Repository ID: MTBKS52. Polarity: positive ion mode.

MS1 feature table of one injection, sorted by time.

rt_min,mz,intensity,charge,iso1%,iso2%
7.48,154.988,1.9e1,-,-,-
7.48,331.085,1.5e1,-,-,-
7.49,114.967,1.3e1,-,-,-
7.50,241.885,1.8e1,-,-,-
7.51,169.979,2.0e1,-,-,-
7.53,285.069,6.1e1,-,-,-
7.54,283.067,7.3e1,-,-,-
7.54,211.134,5.9e1,-,-,-
7.54,279.095,3.0e1,-,-,-
7.54,183.139,2.3e1,-,-,-
7.54,239.065,1.3e1,-,-,-
7.55,193.126,1.9e1,-,-,-
7.59,1044.628,6.0e1,1,101,-
7.59,389.164,4.4e1,-,-,-
7.59,725.386,2.6e1,-,-,-
7.59,125.095,2.5e1,-,-,-
7.60,1098.542,7.3e1,-,-,-
7.60,133.103,6.8e1,-,-,-
7.60,362.287,6.4e1,-,-,-
7.60,135.117,6.0e1,-,-,-
7.60,684.473,5.8e1,-,-,-
7.60,171.102,5.3e1,-,-,-
7.60,1100.546,4.5e1,-,-,-
7.60,151.111,4.3e1,-,-,-
7.60,386.162,3.9e1,-,-,-
7.60,121.102,1.9e1,-,-,-
7.60,253.072,1.8e1,-,-,-
7.60,736.390,1.6e1,-,-,-
7.61,167.144,4.7e1,-,-,-
7.61,259.208,4.4e1,-,-,-
7.61,481.318,3.8e1,-,-,-
7.61,723.382,2.2e1,-,-,-
7.61,301.251,2.1e1,-,-,-
7.61,107.087,2.1e1,-,-,-
7.61,195.586,1.5e1,-,-,-
7.62,768.315,2.1e1,-,-,-
7.62,383.169,2.0e1,-,-,-
7.62,269.080,1.3e1,-,-,-
7.64,612.296,5.6e1,-,-,-
7.64,147.119,4.4e1,-,-,-
7.64,165.132,5.1e1,-,-,-
7.64,171.996,1.4e1,-,-,-
7.64,326.097,1.3e1,-,-,-
7.65,115.968,1.6e1,-,-,-
7.68,169.979,1.7e1,-,-,-
7.70,598.314,2.5e1,-,-,-
7.70,119.085,6.0e1,-,-,-
7.70,133.102,5.5e1,-,-,-
7.70,135.117,4.3e1,-,-,-
7.70,750.304,4.2e1,-,-,-
7.70,270.090,3.3e1,-,-,-
7.70,121.101,3.1e1,-,-,-
7.70,309.099,2.1e1,-,-,-
7.70,599.318,2.0e1,-,-,-
7.70,141.091,1.1e1,-,-,-
7.71,484.242,6.7e1,-,-,-
7.71,749.296,4.7e1,-,-,-
7.71,273.076,3.8e1,-,-,-
7.71,215.166,2.0e1,-,-,-
7.71,167.143,1.9e1,-,-,-
7.71,538.151,1.4e1,-,-,-
7.71,149.135,1.2e1,-,-,-
7.71,239.119,1.1e1,-,-,-
7.72,137.135,4.6e1,1,15,-
7.72,467.253,1.4e1,-,-,-
7.72,123.079,1.4e1,-,-,-
7.72,137.095,1.3e1,-,-,-
7.75,112.017,3.4e1,-,-,-
7.75,182.973,1.3e1,-,-,-
7.76,154.991,2.3e1,-,-,-
7.76,111.983,2.1e1,-,-,-
7.78,141.959,4.5e1,-,-,-
7.78,100.510,1.9e1,-,-,-
7.79,158.004,2.9e1,-,-,-
7.79,110.018,2.5e1,-,-,-
7.79,139.986,2.4e1,-,-,-
7.79,184.982,1.4e1,-,-,-
7.81,141.960,5.7e1,-,-,-
7.83,126.961,1.3e1,-,-,-
7.84,115.963,1.8e1,-,-,-
7.85,111.982,3.0e1,-,-,-
7.86,112.961,1.8e1,-,-,-
7.88,128.953,7.0e1,-,-,-
7.88,186.958,5.1e1,-,-,-
7.89,159.967,1.6e1,-,-,-
7.90,112.515,1.2e1,-,-,-
7.91,130.009,2.0e1,-,-,-
7.91,169.975,1.9e1,-,-,-
7.92,524.251,2.3e1,-,-,-
7.92,169.980,1.9e1,-,-,-
7.92,113.965,7.0e1,-,-,-
7.95,513.278,3.4e1,-,-,-
7.95,641.249,2.2e1,-,-,-
7.96,141.961,5.1e1,-,-,-
7.97,283.239,4.2e1,-,-,-
7.97,637.227,1.9e1,-,-,-
7.97,171.993,1.5e1,-,-,-
7.97,309.206,1.3e1,-,-,-
7.97,623.264,1.2e1,-,-,-
7.97,299.242,4.2e1,1,26,-
7.97,621.243,1.2e1,-,-,-
7.98,112.016,4.7e1,-,-,-
7.98,100.507,2.0e1,-,-,-
7.98,112.958,1.7e1,-,-,-
7.98,605.294,1.2e1,-,-,-
7.98,111.521,1.1e1,-,-,-
7.99,241.883,1.4e1,-,-,-
8.02,169.979,1.7e1,-,-,-
8.03,115.964,2.1e1,-,-,-
8.04,158.002,3.2e1,-,-,-
8.04,130.007,1.6e1,-,-,-
8.05,130.968,6.6e1,-,-,-
8.06,141.964,5.5e1,-,-,-
8.07,110.017,2.1e1,-,-,-
8.09,186.958,5.7e1,-,-,-
8.10,171.997,1.7e1,-,-,-
8.12,126.960,1.3e1,-,-,-
8.13,111.982,3.3e1,-,-,-
8.13,112.960,1.7e1,-,-,-
8.14,159.967,1.3e1,-,-,-
8.15,141.962,4.8e1,-,-,-
8.17,149.026,2.8e1,-,-,-
8.17,158.002,2.5e1,-,-,-
8.19,241.886,1.9e1,-,-,-
8.19,156.972,1.4e1,-,-,-
8.23,258.895,1.5e1,-,-,-
8.25,100.509,2.2e1,-,-,-
8.25,130.009,2.0e1,-,-,-
8.26,139.987,2.0e1,-,-,-
8.27,169.980,2.0e1,-,-,-
8.27,258.885,1.2e1,-,-,-
8.29,141.960,4.9e1,-,-,-
8.30,115.964,2.6e1,-,-,-
8.30,143.962,1.3e1,-,-,-
8.31,175.152,1.5e1,-,-,-
8.32,158.005,3.3e1,-,-,-
8.33,228.199,5.2e1,-,-,-
8.34,128.952,6.0e1,1,10,-
8.35,111.983,3.1e1,-,-,-
8.36,114.971,1.2e1,-,-,-
8.37,111.980,2.0e1,-,-,-
8.37,241.882,1.3e1,-,-,-
8.38,171.995,1.2e1,-,-,-
8.40,159.966,1.8e1,-,-,-
8.40,130.009,1.5e1,-,-,-
8.44,182.981,1.8e1,-,-,-
8.45,186.959,5.1e1,-,-,-
8.46,158.000,2.4e1,-,-,-
8.46,111.984,2.3e1,-,-,-
8.46,112.961,1.8e1,-,-,-
8.46,141.959,5.4e1,-,-,-
8.47,110.018,3.2e1,-,-,-
8.49,241.886,2.1e1,-,-,-
8.50,145.927,1.2e1,-,-,-
8.52,154.994,1.8e1,-,-,-
8.53,265.104,3.3e1,-,-,-
8.55,145.935,2.0e1,-,-,-
8.58,130.008,2.3e1,-,-,-
8.58,154.991,1.6e1,-,-,-
8.59,171.992,1.7e1,-,-,-
8.60,184.985,1.4e1,-,-,-
8.61,143.960,1.4e1,-,-,-
8.62,241.885,1.6e1,-,-,-
8.62,113.019,1.4e1,-,-,-
8.63,387.182,2.8e1,-,-,-
8.63,111.518,1.9e1,-,-,-
8.66,186.960,4.5e1,-,-,-
8.67,115.968,2.1e1,-,-,-
8.70,112.016,5.3e1,-,-,-
8.71,158.002,2.6e1,-,-,-
8.73,117.957,1.2e1,-,-,-
8.74,111.521,2.2e1,-,-,-
8.75,154.982,2.3e1,-,-,-
8.77,112.014,4.5e1,-,-,-
8.77,169.980,1.8e1,-,-,-
8.78,186.958,5.1e1,-,-,-
8.79,130.006,1.2e1,-,-,-
8.79,110.018,3.2e1,-,-,-
8.79,156.972,1.8e1,-,-,-
8.79,241.883,1.8e1,-,-,-
8.81,100.509,2.3e1,-,-,-
8.84,112.519,1.2e1,-,-,-
8.85,113.965,7.1e1,-,-,-
8.85,145.931,2.0e1,-,-,-
8.88,112.953,1.2e1,-,-,-
8.89,182.976,1.6e1,-,-,-
8.91,171.993,1.7e1,-,-,-
8.91,333.196,1.2e1,-,-,-
8.94,405.266,1.4e1,-,-,-
8.94,241.884,1.3e1,-,-,-
8.95,169.981,1.8e1,-,-,-
8.96,158.003,3.6e1,-,-,-
8.96,139.988,2.2e1,-,-,-
8.96,143.959,1.6e1,-,-,-
8.98,130.967,7.0e1,-,-,-
8.99,159.966,2.1e1,-,-,-
9.01,141.960,4.8e1,-,-,-
9.01,111.981,2.6e1,-,-,-
9.01,143.964,1.7e1,-,-,-
9.01,186.958,4.7e1,-,-,-
9.01,158.006,2.4e1,-,-,-
9.03,279.231,3.0e1,-,-,-
9.03,113.014,1.5e1,-,-,-
9.04,115.969,1.5e1,-,-,-
9.04,275.200,1.2e1,-,-,-
9.05,130.005,2.1e1,-,-,-
9.07,182.980,1.7e1,-,-,-
9.07,111.982,2.1e1,-,-,-
9.09,112.958,1.5e1,-,-,-
9.09,156.969,1.1e1,-,-,-
9.12,828.266,7.1e1,1,82,-
9.12,419.226,6.7e1,-,-,-
9.12,488.267,5.9e1,-,-,-
9.12,811.296,3.9e1,1,69,-
9.12,426.137,2.9e1,-,-,-
9.12,609.212,2.5e1,-,-,-
9.12,875.265,2.2e1,-,-,-
9.12,295.079,2.2e1,-,-,-
9.12,325.042,1.3e1,-,-,-
9.13,487.101,6.9e1,1,25,56
9.13,490.229,6.6e1,-,-,-
9.13,471.258,3.6e1,-,-,-
9.13,119.050,2.9e1,-,-,-
9.13,127.042,2.1e1,-,-,-
9.14,366.041,4.9e1,-,-,-
9.14,127.038,2.0e1,-,-,-
9.15,221.050,1.4e1,-,-,-
9.15,192.992,1.3e1,-,-,-
9.17,288.291,6.2e1,-,-,-
9.18,169.975,1.6e1,-,-,-
9.18,114.969,1.3e1,-,-,-
9.19,145.928,1.4e1,-,-,-
9.19,391.281,1.2e1,-,-,-
9.20,159.970,1.2e1,-,-,-
9.23,102.013,1.2e1,-,-,-
9.25,277.180,5.4e1,-,-,-
9.27,128.953,5.5e1,1,11,-
9.27,388.190,2.3e1,-,-,-
9.27,154.994,2.2e1,-,-,-
9.28,130.010,2.2e1,-,-,-
9.36,141.961,5.2e1,-,-,-
9.36,110.016,2.7e1,-,-,-
9.37,112.520,1.5e1,-,-,-
9.39,110.020,3.3e1,-,-,-
9.43,130.009,1.7e1,-,-,-
9.43,112.956,1.5e1,-,-,-
9.45,158.003,2.6e1,-,-,-
9.47,241.888,2.2e1,-,-,-
9.50,112.954,1.2e1,-,-,-
9.52,145.925,1.2e1,-,-,-
9.55,143.956,1.9e1,-,-,-
9.56,115.965,2.2e1,-,-,-
9.57,141.962,5.7e1,-,-,-
9.58,184.980,2.2e1,-,-,-
9.60,182.976,1.9e1,-,-,-
9.61,110.016,2.7e1,-,-,-
9.61,156.967,1.5e1,-,-,-
9.62,139.988,2.7e1,-,-,-
9.63,140.998,1.5e1,-,-,-
9.67,171.995,1.3e1,-,-,-
9.68,158.002,2.9e1,-,-,-
9.68,100.508,2.3e1,-,-,-
9.71,111.522,2.0e1,-,-,-
9.73,275.202,3.9e1,-,-,-
9.73,293.209,2.5e1,-,-,-
9.74,333.212,1.1e1,-,-,-
9.75,110.018,2.8e1,-,-,-
9.77,145.941,1.6e1,-,-,-
9.78,111.981,1.9e1,-,-,-
9.78,100.509,3.0e1,-,-,-
9.80,110.019,3.0e1,-,-,-
9.81,100.506,1.8e1,-,-,-
9.81,145.931,1.2e1,-,-,-
9.81,117.958,1.2e1,-,-,-
9.82,184.983,1.9e1,-,-,-
9.83,241.891,1.2e1,-,-,-
9.84,139.984,2.4e1,-,-,-
9.85,141.960,4.9e1,-,-,-
9.85,158.007,2.3e1,-,-,-
9.90,241.885,2.1e1,-,-,-
9.91,112.517,1.4e1,-,-,-
9.92,184.989,2.0e1,-,-,-
9.93,158.005,2.6e1,-,-,-
9.94,130.971,4.0e1,-,-,-
9.97,141.962,4.2e1,-,-,-
9.98,102.010,1.5e1,-,-,-
9.99,186.960,5.4e1,-,-,-
10.00,159.971,1.4e1,-,-,-
10.00,139.992,2.8e1,-,-,-
10.02,387.189,2.5e1,-,-,-
10.02,100.507,2.2e1,-,-,-
10.03,143.961,1.9e1,-,-,-
10.05,112.963,1.5e1,-,-,-
10.08,115.966,2.0e1,-,-,-
10.10,502.275,3.0e1,-,-,-
10.10,119.085,1.5e1,-,-,-
10.10,117.961,1.1e1,-,-,-
10.11,446.252,6.5e1,-,-,-
10.11,141.962,3.9e1,-,-,-
10.11,154.988,2.4e1,-,-,-
10.11,158.001,2.2e1,-,-,-
10.13,143.960,1.8e1,-,-,-
10.15,113.012,1.2e1,-,-,-
10.16,110.019,3.3e1,-,-,-
10.16,111.981,1.8e1,-,-,-
10.16,112.962,1.2e1,-,-,-
10.17,360.312,6.9e1,-,-,-
10.17,253.218,2.6e1,-,-,-
10.17,209.190,1.7e1,-,-,-
10.18,337.236,5.8e1,1,26,-
10.18,130.008,1.8e1,-,-,-
10.18,145.952,1.2e1,-,-,-
10.19,135.117,2.9e1,-,-,-
10.19,115.964,2.0e1,-,-,-
10.19,361.307,1.6e1,-,-,-
10.20,139.989,2.8e1,-,-,-
10.20,182.976,2.0e1,-,-,-
10.22,140.993,1.1e1,-,-,-
10.22,295.224,1.4e1,-,-,-
10.23,158.000,2.3e1,-,-,-
10.24,1032.525,3.5e1,1,54,-
10.26,141.961,5.8e1,-,-,-
10.26,128.952,4.5e1,-,-,-
10.26,111.519,1.9e1,-,-,-
10.26,169.982,1.3e1,-,-,-
10.27,186.960,3.8e1,-,-,-
10.28,404.337,1.8e1,-,-,-
10.28,121.099,1.4e1,-,-,-
10.29,135.117,4.2e1,-,-,-
10.29,347.296,1.8e1,-,-,-
10.29,361.317,1.7e1,-,-,-
10.30,297.242,3.2e1,-,-,-
10.30,415.210,1.9e1,-,-,-
10.31,728.290,3.2e1,-,-,-
10.32,243.212,6.9e1,-,-,-
10.32,571.246,6.5e1,1,31,-
10.32,1382.195,6.3e1,-,-,-
10.32,715.331,6.0e1,1,59,-
10.32,1380.682,6.0e1,2,117,-
10.32,355.279,5.6e1,-,-,-
10.32,568.229,4.5e1,-,-,-
10.32,1408.648,4.3e1,1,77,-
10.32,1354.730,4.2e1,-,-,-
10.32,573.235,3.4e1,-,-,-
10.32,1336.733,3.4e1,-,-,-
10.32,1070.973,2.9e1,-,-,-
10.32,539.268,2.8e1,-,-,-
10.32,839.423,2.7e1,-,-,-
10.32,365.648,2.4e1,-,-,-
10.32,772.273,2.0e1,-,-,-
10.32,593.243,1.9e1,-,-,-
10.32,1384.680,1.5e1,-,-,-
10.33,569.240,6.0e1,1,25,-
10.33,1353.705,5.9e1,-,-,-
10.33,1371.751,5.9e1,-,-,-
10.33,366.651,5.7e1,-,-,-
10.33,1045.504,5.5e1,-,-,-
10.33,1382.687,5.2e1,-,-,-
10.33,730.781,3.4e1,-,-,-
10.33,1380.201,3.4e1,-,-,-
10.33,673.304,3.2e1,-,-,-
10.33,731.783,2.7e1,-,-,-
10.33,285.118,2.7e1,-,-,-
10.33,575.265,2.6e1,-,-,-
10.33,735.287,1.9e1,-,-,-
10.33,734.303,1.8e1,-,-,-
10.33,742.276,1.8e1,-,-,-
10.33,702.339,5.5e1,-,-,-
10.33,1068.956,2.2e1,2,127,-
10.34,733.289,5.4e1,-,-,-
10.34,709.424,5.2e1,-,-,-
10.34,616.314,1.6e1,-,-,-
10.34,453.249,1.3e1,-,-,-
10.35,285.221,4.8e1,-,-,-
10.38,184.985,1.7e1,-,-,-
10.39,169.984,1.4e1,-,-,-
10.40,100.507,3.5e1,-,-,-
10.41,154.989,1.8e1,-,-,-
10.41,130.010,1.5e1,-,-,-
10.42,337.239,1.3e1,-,-,-
10.43,115.966,2.3e1,-,-,-
10.43,130.968,3.7e1,-,-,-
10.43,128.952,3.6e1,-,-,-
10.44,186.956,3.6e1,-,-,-
10.44,450.227,1.7e1,-,-,-
10.45,140.997,1.4e1,-,-,-
10.46,143.962,2.8e1,-,-,-
10.46,111.522,1.8e1,-,-,-
10.48,111.982,1.6e1,-,-,-
10.49,113.965,6.1e1,-,-,-
10.49,186.960,3.8e1,-,-,-
10.49,240.102,1.9e1,-,-,-
10.49,492.265,6.8e1,-,-,-
10.49,154.988,2.1e1,-,-,-
10.49,540.309,2.0e1,-,-,-
10.51,286.620,1.3e1,-,-,-
10.55,182.982,1.3e1,-,-,-
10.56,100.506,2.3e1,-,-,-
10.57,113.011,1.2e1,-,-,-
10.58,1409.657,2.5e1,-,-,-
